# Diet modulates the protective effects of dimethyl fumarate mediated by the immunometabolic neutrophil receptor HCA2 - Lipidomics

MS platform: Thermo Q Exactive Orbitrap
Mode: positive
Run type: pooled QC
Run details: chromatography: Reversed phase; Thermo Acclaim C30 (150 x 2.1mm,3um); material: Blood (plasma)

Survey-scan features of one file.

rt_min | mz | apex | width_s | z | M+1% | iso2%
8.26 | 1535.080 | 2.2e6 | 9 | 1 | 64 | -
8.26 | 756.498 | 1.9e6 | 9 | - | - | -
8.26 | 1500.099 | 1.9e6 | 12 | - | - | -
8.26 | 795.514 | 1.0e6 | 9 | - | - | -
8.26 | 863.510 | 9.7e5 | 13 | - | - | -
8.26 | 719.461 | 5.2e5 | 13 | - | - | -
8.31 | 805.619 | 1.2e7 | 16 | - | - | -
8.31 | 896.535 | 6.2e6 | 13 | 1 | 54 | -
8.31 | 1610.109 | 4.7e6 | 30 | 1 | 101 | -
8.31 | 740.522 | 4.0e6 | 12 | - | - | -
8.31 | 827.598 | 3.3e6 | 20 | - | - | -
8.31 | 649.517 | 2.7e6 | 9 | - | - | -
8.31 | 792.550 | 2.3e6 | 45 | - | - | -
8.31 | 750.564 | 1.7e6 | 12 | - | - | -
8.31 | 1548.093 | 1.4e6 | 12 | - | - | -
8.31 | 1652.083 | 1.2e6 | 30 | - | - | -
8.36 | 1550.111 | 7.1e6 | 14 | 1 | 103 | 62
8.36 | 1585.101 | 6.3e6 | 18 | - | - | -
8.36 | 766.573 | 5.9e6 | 18 | 1 | 47 | -
8.36 | 1623.113 | 4.4e6 | 14 | 2 | 123 | -
8.36 | 1231.333 | 4.1e6 | 14 | 2 | 166 | -
8.36 | 844.520 | 3.9e6 | 14 | 1 | 39 | -
8.36 | 1220.340 | 3.1e6 | 20 | 2 | 90 | -
8.36 | 1598.119 | 2.6e6 | 27 | - | - | -
8.36 | 1702.097 | 1.7e6 | 20 | - | - | -
8.36 | 1611.618 | 1.7e6 | 18 | - | - | -
8.43 | 1987.395 | 8.2e6 | 11 | 1 | 39 | -
8.43 | 1634.613 | 8.1e6 | 14 | 1 | 89 | -
8.43 | 1576.128 | 6.2e6 | 14 | 1 | 99 | -
8.43 | 1572.625 | 6.2e6 | 11 | - | - | -
8.43 | 1975.905 | 6.1e6 | 11 | 1 | 41 | -
8.43 | 1573.125 | 5.8e6 | 11 | 1 | 50 | -
8.43 | 1987.896 | 5.2e6 | 11 | 1 | 26 | -
8.43 | 1975.406 | 5.2e6 | 11 | 1 | 57 | -
8.43 | 1964.907 | 4.3e6 | 11 | - | - | -
8.43 | 1964.409 | 4.3e6 | 11 | - | - | -
8.43 | 2390.675 | 4.2e6 | 11 | 1 | 46 | 44
8.43 | 1180.837 | 4.1e6 | 18 | - | - | -
8.43 | 1584.622 | 3.8e6 | 11 | 1 | 67 | -
8.43 | 2418.693 | 3.5e6 | 11 | - | - | -
